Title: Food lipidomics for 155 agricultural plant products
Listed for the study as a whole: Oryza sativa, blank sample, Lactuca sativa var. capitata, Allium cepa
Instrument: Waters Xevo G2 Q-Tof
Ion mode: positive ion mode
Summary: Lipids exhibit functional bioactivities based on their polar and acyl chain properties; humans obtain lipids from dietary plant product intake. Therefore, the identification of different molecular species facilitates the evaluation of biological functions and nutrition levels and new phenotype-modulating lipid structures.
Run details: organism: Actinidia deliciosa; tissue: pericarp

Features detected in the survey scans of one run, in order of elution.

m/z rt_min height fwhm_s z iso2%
129.104 11.39 3.5e2 2 - -
1196.144 11.39 3.2e2 2 - -
128.104 11.39 5.8e2 3 - -
165.140 11.39 3.6e2 3 - -
149.024 11.40 1.0e3 7 - -
129.099 11.40 3.0e2 2 - -
114.089 11.40 2.8e2 1 - -
183.150 11.40 4.2e2 2 - -
872.565 11.40 3.0e2 2 - -
147.928 11.41 8.9e2 3 - -
871.571 11.42 4.7e2 6 - -
427.376 11.43 5.0e2 4 - -
167.033 11.44 3.4e2 2 - -
158.155 11.44 3.3e2 2 - -
1223.053 11.45 5.6e2 2 - -
1197.134 11.45 4.5e2 3 - -
1262.091 11.45 3.8e2 4 - -
129.104 11.45 4.6e2 2 - -
125.110 11.46 3.6e2 2 - -
183.147 11.46 5.2e2 3 - -
129.101 11.46 3.9e2 3 - -
1195.124 11.47 7.4e2 4 - -
215.012 11.47 4.5e2 1 - -
392.289 11.47 4.0e2 5 - -
167.036 11.47 2.9e2 1 - -
139.121 11.48 5.0e2 3 - -
1263.085 11.48 5.0e2 4 - -
1264.120 11.48 3.5e2 5 - -
1196.136 11.48 7.9e2 3 - -
190.960 11.49 7.8e2 3 - -
114.092 11.50 3.2e2 3 - -
149.931 11.50 1.0e3 6 - -
171.146 11.50 3.7e2 4 - -
1226.024 11.50 3.8e2 3 - -
1262.085 11.50 2.8e2 2 - -
1286.015 11.51 4.1e2 2 1 -
1204.030 11.51 3.0e2 2 - -
301.214 11.51 4.1e2 2 - -
155.118 11.51 3.9e2 4 - -
279.152 11.51 3.3e2 2 - -
158.155 11.52 4.0e2 2 - -
151.123 11.52 3.5e2 7 - -
149.921 11.53 5.1e2 2 - -
183.149 11.53 4.7e2 2 - -
188.957 11.53 6.8e2 12 - -
1196.133 11.53 3.7e2 2 1 -
1020.996 11.53 5.0e2 2 - -
125.107 11.54 6.3e2 3 - -
392.295 11.54 5.3e2 2 - -
450.351 11.54 3.6e2 3 - -
129.100 11.55 4.8e2 1 - -
371.314 11.55 3.0e2 1 - -
1223.042 11.55 2.9e2 4 - -
169.135 11.56 9.8e2 2 - -
1222.057 11.56 7.9e2 2 - -
151.127 11.56 4.2e2 2 - -
392.285 11.56 3.4e2 7 - -
151.118 11.57 5.1e2 2 - -
427.381 11.57 3.4e2 6 - -
149.020 11.58 8.1e2 5 - -
871.569 11.58 5.7e2 6 1 -
149.024 11.59 7.2e2 3 - -
167.034 11.59 4.3e2 4 - -
392.292 11.59 4.2e2 2 - -
171.147 11.59 4.0e2 5 - -
215.013 11.59 3.8e2 2 - -
158.150 11.59 2.9e2 2 - -
1217.017 11.59 3.1e2 2 - -
824.799 11.60 3.7e2 1 - -
190.957 11.62 8.4e2 6 - -
130.124 11.62 5.3e2 2 - -
114.093 11.62 3.3e2 3 - -
1217.036 11.63 4.1e2 2 - -
158.154 11.63 3.0e2 2 - -
279.162 11.64 4.8e2 2 - -
114.091 11.64 3.7e2 2 - -
188.957 11.65 4.6e2 2 - -
1218.025 11.65 9.2e2 2 - -
155.115 11.65 4.5e2 2 - -
149.025 11.66 6.7e2 2 - -
871.582 11.66 3.5e2 2 - -
1217.034 11.67 6.5e2 3 - -
171.151 11.67 4.3e2 2 - -
139.126 11.67 4.3e2 2 - -
169.134 11.68 9.4e2 11 - -
114.094 11.68 5.1e2 1 - -
450.351 11.68 3.7e2 2 - -
149.931 11.69 6.6e2 5 - -
139.123 11.69 5.9e2 3 - -
183.144 11.69 4.3e2 2 - -
301.216 11.70 6.6e2 4 - -
338.342 11.70 3.5e2 5 - -
872.565 11.71 3.8e2 5 - -
1223.095 11.72 4.3e2 2 - -
137.108 11.72 3.4e2 3 - -
871.575 11.72 3.3e2 2 - -
151.124 11.73 9.1e2 1 - -
111.093 11.73 7.2e2 2 - -
142.125 11.74 3.1e2 2 - -
147.928 11.74 9.7e2 2 - -
190.958 11.74 6.2e2 4 - -
114.089 11.74 4.6e2 7 - -
450.356 11.74 4.6e2 2 - -
427.376 11.74 4.2e2 3 - -
1217.050 11.74 5.2e2 2 - -
1218.015 11.74 4.8e2 4 - -
129.101 11.74 3.6e2 3 - -
1263.082 11.75 4.5e2 1 - -
1219.042 11.75 3.6e2 2 - -
1223.067 11.76 7.2e2 3 1 -
279.161 11.76 3.3e2 3 - -
128.106 11.78 4.5e2 7 - -
1176.101 11.78 6.5e2 4 - -
125.108 11.78 5.6e2 7 - -
871.588 11.78 5.2e2 4 1 -
155.117 11.78 4.9e2 2 - -
427.373 11.78 4.7e2 1 - -
1223.044 11.78 4.4e2 4 - -
301.217 11.79 5.3e2 3 - -
1264.099 11.80 7.1e2 2 - -
338.345 11.80 5.4e2 2 - -
392.287 11.80 4.9e2 3 - -
171.152 11.80 4.0e2 6 - -
1222.039 11.80 7.2e2 2 - -
151.126 11.80 3.5e2 2 - -
279.163 11.80 3.0e2 3 - -
279.156 11.81 3.3e2 4 - -
111.091 11.81 9.8e2 2 - -
188.960 11.81 6.2e2 3 - -
1263.087 11.81 5.0e2 2 - -
1176.080 11.82 1.0e3 5 - -
139.122 11.82 4.0e2 2 - -
207.154 11.82 3.5e2 2 - -
450.356 11.82 2.9e2 3 - -
183.152 11.83 3.7e2 3 - -
1221.022 11.83 3.6e2 2 - -
111.097 11.83 3.1e2 2 - -
170.129 11.84 9.9e2 8 - -
190.957 11.84 5.0e2 3 - -
128.108 11.84 8.7e2 2 - -
139.116 11.85 3.5e2 2 - -
450.345 11.86 3.9e2 1 - -
279.090 11.86 3.4e2 2 - -
427.372 11.87 4.5e2 2 - -
872.573 11.88 3.6e2 2 - -
131.034 11.88 3.5e2 2 - -
871.584 11.88 3.4e2 2 - -
125.104 11.88 3.3e2 2 - -
114.090 11.88 3.2e2 2 - -
171.142 11.88 3.0e2 2 - -
149.932 11.88 8.5e2 6 - -
338.348 11.88 2.9e2 1 - -
128.111 11.89 4.3e2 3 - -
129.106 11.89 5.6e2 2 - -
139.124 11.89 4.4e2 2 - -
170.132 11.90 7.9e2 2 - -
147.932 11.90 7.7e2 3 - -
188.956 11.91 1.0e3 3 - -
427.381 11.91 4.8e2 2 - -
125.109 11.91 4.7e2 3 - -
167.033 11.91 4.1e2 4 - -
871.564 11.91 3.3e2 2 - -
114.094 11.91 5.1e2 2 - -
171.146 11.92 6.7e2 1 - -
237.186 11.92 3.9e2 1 - -
137.106 11.92 3.6e2 2 - -
188.960 11.93 5.0e2 2 - -
1176.068 11.93 4.2e2 3 - -
872.560 11.93 3.5e2 1 - -
198.164 11.93 3.2e2 2 - -
190.960 11.94 8.3e2 5 - -
199.167 11.94 3.7e2 3 - -
207.164 11.94 3.0e2 2 - -
142.123 11.95 3.2e2 6 - -
114.092 11.96 4.4e2 3 - -
149.929 11.97 8.8e2 2 - -
279.163 11.97 4.6e2 3 - -
183.149 11.97 5.2e2 8 - -
392.287 11.98 5.1e2 2 - -
125.111 11.98 3.4e2 3 - -
301.214 11.98 3.0e2 4 - -
114.096 11.99 3.4e2 2 - -
171.151 12.00 3.8e2 4 - -
149.024 12.00 7.5e2 12 - -
151.122 12.00 4.2e2 9 - -
183.153 12.00 4.2e2 2 - -
167.032 12.01 3.1e2 1 - -
427.372 12.03 3.8e2 5 - -
139.125 12.04 3.2e2 4 - -
392.289 12.04 3.2e2 4 - -
149.026 12.05 5.2e2 3 - -
279.163 12.05 3.6e2 2 - -
155.118 12.05 3.3e2 6 - -
149.931 12.05 7.8e2 6 - -
128.108 12.06 6.0e2 2 - -
207.158 12.06 5.0e2 5 - -
688.468 12.07 3.5e2 2 - -
172.170 12.07 3.2e2 2 - -
872.581 12.08 4.8e2 2 - -
199.173 12.08 3.9e2 1 - -
338.340 12.08 3.6e2 3 - -
171.153 12.08 3.5e2 4 - -
158.155 12.08 2.9e2 3 - -
183.148 12.09 5.1e2 2 - -
1221.047 12.09 5.0e2 3 - -
207.164 12.10 4.3e2 2 - -
139.121 12.10 4.2e2 3 - -
1261.105 12.10 3.3e2 1 - -
309.232 12.10 3.0e2 1 - -
190.957 12.11 8.2e2 19 - -
167.033 12.11 3.3e2 4 - -
301.216 12.11 3.3e2 8 - -
137.106 12.12 5.3e2 2 - -
170.154 12.12 4.0e2 2 - -
147.932 12.12 9.1e2 9 - -
1262.218 12.12 3.3e2 2 - -
170.129 12.12 9.8e2 12 - -
149.024 12.13 8.5e2 7 - -
188.961 12.13 6.1e2 3 - -
171.150 12.14 3.4e2 3 - -
450.358 12.14 3.0e2 3 - -
688.485 12.14 2.9e2 2 - -
1261.032 12.14 2.8e2 1 - -
1262.171 12.14 3.6e2 3 - -
1262.077 12.14 3.5e2 5 - -
1260.065 12.14 3.2e2 4 - -
167.037 12.15 3.1e2 4 - -
1335.137 12.15 3.4e2 3 - -
125.109 12.15 4.6e2 2 - -
118.086 12.16 4.6e2 2 - -
151.125 12.16 4.2e2 6 - -
114.088 12.16 4.0e2 1 - -
199.174 12.17 4.0e2 2 - -
149.927 12.17 9.6e2 2 - -
183.148 12.18 5.4e2 3 - -
427.380 12.18 4.3e2 8 - -
1190.092 12.18 3.5e2 1 - -
139.123 12.20 4.1e2 4 - -
114.091 12.20 5.3e2 4 - -
1222.056 12.20 4.6e2 1 - -
1261.052 12.21 3.3e2 2 - -
128.109 12.21 6.0e2 3 - -
871.569 12.22 5.1e2 1 - -
1260.061 12.22 4.3e2 2 - -
1263.149 12.22 3.6e2 2 - -
1222.035 12.22 3.6e2 2 - -
183.153 12.23 4.2e2 4 - -
1201.024 12.23 3.3e2 2 - -
1224.025 12.23 2.9e2 1 - -
167.038 12.23 5.0e2 1 - -
1223.973 12.23 4.2e2 2 - -
872.583 12.23 3.9e2 2 - -
111.085 12.23 3.3e2 1 - -
183.147 12.24 6.1e2 2 - -
139.122 12.24 3.5e2 4 - -
125.111 12.25 4.5e2 2 - -
158.153 12.25 3.5e2 2 - -
167.033 12.25 3.5e2 2 - -
301.217 12.25 3.2e2 2 - -
1262.056 12.25 2.9e2 1 - -
149.023 12.25 7.6e2 5 - -
1264.214 12.26 3.4e2 3 - -
147.929 12.26 7.5e2 2 - -
156.140 12.26 4.3e2 1 - -
1261.066 12.26 4.1e2 5 1 -
1263.134 12.26 3.2e2 3 - -
139.113 12.26 2.8e2 2 - -
1247.048 12.27 4.7e2 1 - -
1220.059 12.28 1.0e3 4 - -
149.928 12.28 1.0e3 3 - -
111.094 12.28 6.5e2 2 - -
199.175 12.28 4.3e2 1 - -
171.146 12.29 4.6e2 7 - -
129.101 12.30 5.6e2 2 - -
151.124 12.30 5.3e2 3 - -
149.933 12.30 7.8e2 9 - -
171.151 12.30 5.1e2 2 - -
167.034 12.30 3.6e2 2 - -
207.159 12.30 3.0e2 2 - -
1263.192 12.31 5.5e2 2 - -
137.108 12.31 4.0e2 2 - -
139.124 12.32 6.7e2 3 - -
1221.033 12.32 6.7e2 3 - -
1264.193 12.32 5.3e2 2 - -
1263.174 12.33 6.8e2 3 - -
171.156 12.33 3.8e2 1 - -
338.343 12.33 3.0e2 3 - -
170.130 12.33 8.4e2 4 - -
188.957 12.34 9.3e2 4 - -
111.092 12.34 9.3e2 3 - -
125.107 12.34 5.0e2 3 - -
1265.191 12.34 3.6e2 3 - -
279.162 12.35 4.2e2 6 - -
118.083 12.35 4.8e2 3 - -
171.150 12.35 4.2e2 2 - -
209.082 12.35 3.5e2 1 - -
151.124 12.35 2.9e2 2 - -
427.370 12.36 8.4e2 1 - -
167.035 12.36 3.6e2 5 - -
301.213 12.37 3.4e2 2 - -
128.105 12.37 4.3e2 2 - -
151.121 12.37 4.0e2 4 - -
139.121 12.38 3.7e2 2 - -
1568.508 12.38 3.6e2 2 - -
199.171 12.38 3.6e2 2 - -
190.961 12.39 5.4e2 1 - -
156.141 12.39 4.0e2 3 - -
392.294 12.39 3.6e2 1 - -
169.131 12.41 1.0e3 3 - -
190.957 12.41 6.5e2 4 - -
1206.137 12.41 4.2e2 1 - -
887.559 12.41 4.0e2 2 - -
1205.124 12.42 1.0e3 3 - -
810.759 12.42 6.6e2 2 - -
142.126 12.42 3.0e2 2 - -
114.095 12.43 3.6e2 2 - -
1263.188 12.43 7.1e2 4 - -
195.125 12.43 3.4e2 2 - -
171.153 12.43 3.9e2 5 - -
1567.466 12.44 5.9e2 2 - -
157.097 12.44 3.0e2 2 - -
338.335 12.45 3.4e2 7 - -
1264.212 12.45 3.0e2 2 - -
824.765 12.45 3.2e2 2 - -
419.317 12.46 3.2e2 2 - -
392.279 12.46 3.1e2 3 - -
183.153 12.46 4.4e2 4 - -
1569.485 12.46 3.9e2 2 - -
171.148 12.47 4.5e2 2 - -
1205.104 12.47 7.4e2 2 1 -
301.216 12.47 3.7e2 6 - -
1568.466 12.48 6.3e2 4 - -
139.124 12.48 5.0e2 3 - -
690.503 12.49 4.1e2 1 - -
1568.414 12.50 3.0e2 2 - -
199.177 12.50 3.3e2 1 - -
1205.122 12.50 9.8e2 4 1 -
155.117 12.50 3.1e2 1 - -
1206.120 12.51 3.8e2 3 - -
171.144 12.52 5.8e2 3 - -
190.959 12.53 7.3e2 4 - -
871.561 12.53 5.0e2 2 - -
111.092 12.53 7.7e2 6 - -
171.151 12.53 4.7e2 2 - -
139.124 12.53 4.5e2 1 - -
1204.119 12.54 9.4e2 1 - -
183.148 12.54 6.5e2 14 - -
155.111 12.54 6.1e2 1 - -
114.090 12.54 3.0e2 3 - -
188.952 12.55 6.7e2 1 - -
155.120 12.55 3.6e2 2 - -
149.020 12.56 7.4e2 2 - -
171.149 12.56 4.3e2 1 - -
128.108 12.56 5.3e2 15 - -
190.956 12.56 8.3e2 3 - -
1204.139 12.57 4.7e2 1 - -
155.115 12.57 3.4e2 4 - -
156.134 12.58 6.2e2 1 - -
301.216 12.58 3.4e2 1 - -
1206.138 12.59 4.3e2 1 - -
167.033 12.59 3.6e2 3 - -
170.129 12.59 1.0e3 10 1 -
155.111 12.59 3.5e2 2 - -
139.127 12.59 3.1e2 3 - -
188.959 12.59 8.6e2 4 - -
190.959 12.59 4.9e2 4 - -
207.162 12.62 3.2e2 2 - -
129.102 12.62 6.3e2 2 - -
169.138 12.62 5.6e2 2 - -
190.952 12.62 5.2e2 3 - -
169.124 12.62 4.8e2 2 - -
129.096 12.62 4.2e2 2 - -
149.019 12.62 3.9e2 2 - -
171.155 12.62 3.5e2 1 - -
125.109 12.62 5.3e2 7 - -
151.123 12.62 4.6e2 5 - -
301.198 12.63 2.9e2 3 - -
391.288 12.63 6.5e2 2 - -
155.120 12.63 3.5e2 4 - -
114.092 12.64 3.6e2 4 - -
450.355 12.64 3.0e2 3 - -
392.283 12.64 4.2e2 2 - -
156.136 12.66 4.9e2 2 - -
156.138 12.67 3.4e2 3 - -
151.125 12.67 3.2e2 2 - -
149.023 12.68 7.2e2 4 - -
129.105 12.69 3.8e2 4 - -
391.282 12.69 8.2e2 7 - -
151.125 12.69 4.1e2 4 - -
301.219 12.69 3.4e2 3 - -
169.133 12.70 7.5e2 12 - -
156.136 12.70 3.0e2 1 - -
188.956 12.70 6.8e2 4 - -
149.020 12.70 4.9e2 1 - -
147.932 12.72 8.6e2 14 - -
118.087 12.72 3.6e2 2 - -
714.495 12.72 2.9e2 3 - -
128.105 12.72 5.2e2 5 - -
199.167 12.73 6.0e2 1 - -
114.090 12.73 5.9e2 1 - -
